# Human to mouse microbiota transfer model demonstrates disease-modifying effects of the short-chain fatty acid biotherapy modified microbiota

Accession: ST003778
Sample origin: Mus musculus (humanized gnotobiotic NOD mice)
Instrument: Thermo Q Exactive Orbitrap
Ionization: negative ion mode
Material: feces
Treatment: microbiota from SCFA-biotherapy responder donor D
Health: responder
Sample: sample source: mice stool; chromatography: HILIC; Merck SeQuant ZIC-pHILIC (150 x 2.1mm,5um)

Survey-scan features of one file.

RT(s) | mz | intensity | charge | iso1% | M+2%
457 | 275.078 | 1.4e6 | - | - | -
457 | 235.062 | 1.2e6 | - | - | -
458 | 154.062 | 2.7e6 | - | - | -
458 | 322.116 | 2.7e6 | - | - | -
458 | 234.077 | 2.5e6 | - | - | -
458 | 301.120 | 2.5e6 | - | - | -
458 | 318.066 | 2.2e6 | - | - | -
458 | 429.093 | 2.0e6 | - | - | -
458 | 273.098 | 2.0e6 | - | - | -
458 | 312.108 | 1.9e6 | - | - | -
458 | 367.248 | 1.8e6 | - | - | -
458 | 465.321 | 1.8e6 | - | - | -
458 | 174.097 | 1.8e6 | - | - | -
458 | 243.160 | 1.7e6 | - | - | -
458 | 257.081 | 1.7e6 | - | - | -
458 | 209.046 | 1.6e6 | - | - | -
458 | 278.067 | 1.6e6 | - | - | -
458 | 217.108 | 1.6e6 | - | - | -
458 | 338.125 | 1.4e6 | - | - | -
458 | 266.127 | 1.3e6 | - | - | -
458 | 123.045 | 1.2e6 | - | - | -
458 | 87.009 | 9.8e5 | - | - | -
458 | 303.088 | 2.7e6 | - | - | -
458 | 467.194 | 2.7e6 | - | - | -
458 | 308.115 | 2.6e6 | - | - | -
458 | 380.134 | 2.5e6 | - | - | -
458 | 256.065 | 2.5e6 | - | - | -
458 | 466.292 | 2.5e6 | - | - | -
458 | 240.088 | 2.5e6 | - | - | -
458 | 280.083 | 2.5e6 | - | - | -
458 | 263.129 | 2.4e6 | - | - | -
458 | 296.163 | 2.4e6 | - | - | -
458 | 356.182 | 2.4e6 | - | - | -
458 | 345.099 | 2.3e6 | - | - | -
458 | 141.019 | 2.3e6 | - | - | -
458 | 349.140 | 2.3e6 | - | - | -
458 | 272.161 | 2.3e6 | - | - | -
458 | 357.214 | 2.2e6 | - | - | -
458 | 208.062 | 2.2e6 | - | - | -
458 | 282.097 | 2.2e6 | - | - | -
458 | 200.093 | 2.2e6 | - | - | -
458 | 265.120 | 2.1e6 | - | - | -
458 | 355.101 | 2.1e6 | - | - | -
458 | 255.051 | 2.1e6 | - | - | -
458 | 273.171 | 2.0e6 | - | - | -
458 | 180.067 | 2.0e6 | - | - | -
458 | 287.611 | 1.9e6 | - | - | -
458 | 458.275 | 1.8e6 | - | - | -
458 | 366.119 | 1.8e6 | - | - | -
458 | 186.113 | 1.8e6 | - | - | -
458 | 350.124 | 1.8e6 | - | - | -
458 | 345.136 | 1.8e6 | - | - | -
458 | 248.057 | 1.7e6 | - | - | -
458 | 357.192 | 1.7e6 | - | - | -
458 | 389.124 | 1.7e6 | - | - | -
458 | 1059.499 | 1.7e6 | - | - | -
458 | 246.099 | 1.7e6 | - | - | -
458 | 425.289 | 1.6e6 | - | - | -
458 | 299.151 | 1.6e6 | - | - | -
458 | 276.088 | 1.6e6 | - | - | -
458 | 328.152 | 1.5e6 | - | - | -
458 | 235.082 | 1.5e6 | - | - | -
458 | 279.136 | 1.5e6 | - | - | -
458 | 298.093 | 1.4e6 | - | - | -
458 | 215.093 | 1.4e6 | - | - | -
458 | 215.140 | 1.4e6 | - | - | -
458 | 368.135 | 1.3e6 | - | - | -
458 | 192.067 | 1.2e6 | - | - | -
458 | 265.072 | 1.2e6 | - | - | -
458 | 157.051 | 1.2e6 | - | - | -
458 | 210.088 | 1.2e6 | - | - | -
458 | 203.092 | 1.1e6 | - | - | -
459 | 221.585 | 2.7e6 | - | - | -
459 | 281.140 | 2.7e6 | - | - | -
459 | 289.166 | 2.7e6 | - | - | -
459 | 341.087 | 2.5e6 | - | - | -
459 | 286.093 | 2.5e6 | - | - | -
459 | 287.150 | 2.5e6 | - | - | -
459 | 609.145 | 2.5e6 | - | - | -
459 | 280.059 | 2.5e6 | - | - | -
459 | 178.041 | 2.4e6 | - | - | -
459 | 225.041 | 2.4e6 | - | - | -
459 | 244.083 | 2.4e6 | - | - | -
459 | 256.082 | 2.4e6 | - | - | -
459 | 204.033 | 2.4e6 | - | - | -
459 | 339.156 | 2.3e6 | - | - | -
459 | 265.145 | 2.3e6 | - | - | -
459 | 139.040 | 2.2e6 | - | - | -
459 | 313.093 | 2.2e6 | - | - | -
459 | 209.082 | 2.2e6 | - | - | -
459 | 124.040 | 2.2e6 | - | - | -
459 | 427.130 | 2.2e6 | - | - | -
459 | 336.109 | 2.2e6 | - | - | -
459 | 250.072 | 2.2e6 | - | - | -
459 | 300.109 | 2.1e6 | - | - | -
459 | 322.093 | 2.0e6 | - | - | -
459 | 225.112 | 2.0e6 | - | - | -
459 | 266.067 | 1.9e6 | - | - | -
459 | 188.093 | 1.9e6 | - | - | -
459 | 327.100 | 1.9e6 | - | - | -
459 | 352.104 | 1.9e6 | - | - | -
459 | 212.093 | 1.8e6 | - | - | -
459 | 229.108 | 1.8e6 | - | - | -
459 | 376.104 | 1.8e6 | - | - | -
459 | 327.218 | 1.8e6 | - | - | -
459 | 401.218 | 1.7e6 | - | - | -
459 | 153.056 | 1.7e6 | - | - | -
459 | 255.088 | 1.7e6 | - | - | -
459 | 283.083 | 1.7e6 | - | - | -
459 | 167.035 | 1.7e6 | - | - | -
459 | 283.096 | 1.6e6 | - | - | -
459 | 393.265 | 1.5e6 | - | - | -
459 | 320.113 | 1.5e6 | - | - | -
459 | 215.103 | 1.5e6 | - | - | -
459 | 200.057 | 1.5e6 | - | - | -
459 | 317.088 | 1.5e6 | - | - | -
459 | 286.043 | 1.5e6 | - | - | -
459 | 245.103 | 1.4e6 | - | - | -
459 | 544.255 | 1.4e6 | - | - | -
459 | 259.119 | 1.4e6 | - | - | -
459 | 232.040 | 1.3e6 | - | - | -
459 | 391.177 | 1.3e6 | - | - | -
459 | 213.088 | 1.3e6 | - | - | -
459 | 253.083 | 1.3e6 | - | - | -
459 | 183.066 | 1.2e6 | - | - | -
459 | 144.067 | 1.1e6 | - | - | -
460 | 260.114 | 2.6e6 | - | - | -
460 | 241.035 | 2.5e6 | - | - | -
460 | 169.051 | 2.3e6 | - | - | -
460 | 302.172 | 2.2e6 | - | - | -
460 | 197.093 | 2.2e6 | - | - | -
460 | 303.073 | 2.2e6 | - | - | -
460 | 236.091 | 2.2e6 | - | - | -
460 | 299.075 | 2.1e6 | - | - | -
460 | 128.035 | 2.1e6 | - | - | -
460 | 529.246 | 2.1e6 | 2 | 105 | -
460 | 450.224 | 2.1e6 | - | - | -
460 | 365.135 | 2.0e6 | - | - | -
460 | 170.082 | 2.0e6 | - | - | -
460 | 261.113 | 1.9e6 | - | - | -
460 | 202.073 | 1.9e6 | - | - | -
460 | 244.616 | 1.8e6 | - | - | -
460 | 223.109 | 1.8e6 | - | - | -
460 | 235.028 | 1.7e6 | - | - | -
460 | 261.088 | 1.7e6 | - | - | -
460 | 182.046 | 1.5e6 | - | - | -
460 | 197.082 | 1.4e6 | - | - | -
461 | 233.067 | 2.7e6 | - | - | -
461 | 213.041 | 2.3e6 | - | - | -
461 | 176.037 | 2.2e6 | - | - | -
461 | 311.077 | 2.0e6 | - | - | -
461 | 186.023 | 2.0e6 | - | - | -
461 | 195.033 | 1.9e6 | - | - | -
461 | 210.041 | 1.9e6 | - | - | -
461 | 247.119 | 1.8e6 | - | - | -
461 | 246.077 | 1.8e6 | - | - | -
461 | 133.051 | 1.1e6 | - | - | -
462 | 171.030 | 1.8e6 | - | - | -
462 | 145.051 | 1.7e6 | - | - | -
462 | 289.063 | 1.0e6 | - | - | -
463 | 114.056 | 2.6e6 | - | - | -
463 | 178.026 | 1.1e6 | - | - | -
463 | 283.264 | 6.4e5 | - | - | -
463 | 134.037 | 6.3e5 | - | - | -
464 | 220.073 | 2.2e6 | - | - | -
464 | 350.088 | 1.2e6 | - | - | -
464 | 150.056 | 8.6e5 | - | - | -
464 | 332.044 | 5.8e5 | - | - | -
465 | 277.071 | 1.8e6 | - | - | -
465 | 217.035 | 6.7e5 | - | - | -
465 | 211.568 | 4.4e5 | - | - | -
466 | 249.088 | 1.5e6 | - | - | -
466 | 134.061 | 8.8e5 | - | - | -
466 | 188.056 | 6.6e5 | - | - | -
466 | 274.075 | 5.6e5 | - | - | -
466 | 459.130 | 5.4e5 | - | - | -
466 | 232.115 | 4.9e5 | - | - | -
467 | 204.059 | 5.5e5 | - | - | -
467 | 610.148 | 4.6e5 | - | - | -
467 | 297.146 | 3.7e5 | - | - | -
467 | 333.191 | 3.0e5 | - | - | -
468 | 207.588 | 8.9e5 | - | - | -
468 | 114.936 | 7.6e5 | - | - | -
468 | 166.014 | 6.1e5 | - | - | -
468 | 304.130 | 4.4e5 | - | - | -
468 | 329.135 | 4.0e5 | - | - | -
468 | 269.139 | 4.0e5 | - | - | -
468 | 190.018 | 1.2e6 | - | - | -
468 | 343.101 | 7.4e5 | - | - | -
468 | 228.034 | 4.5e5 | - | - | -
468 | 226.018 | 3.9e5 | - | - | -
469 | 491.125 | 2.2e6 | 1 | 22 | -
469 | 256.094 | 1.4e6 | - | - | -
469 | 265.108 | 7.6e5 | - | - | -
469 | 417.082 | 5.8e5 | - | - | -
469 | 381.112 | 5.6e5 | - | - | -
470 | 245.059 | 8.2e5 | - | - | -
470 | 137.036 | 6.6e5 | - | - | -
470 | 373.130 | 5.7e5 | - | - | -
470 | 374.134 | 4.9e5 | - | - | -
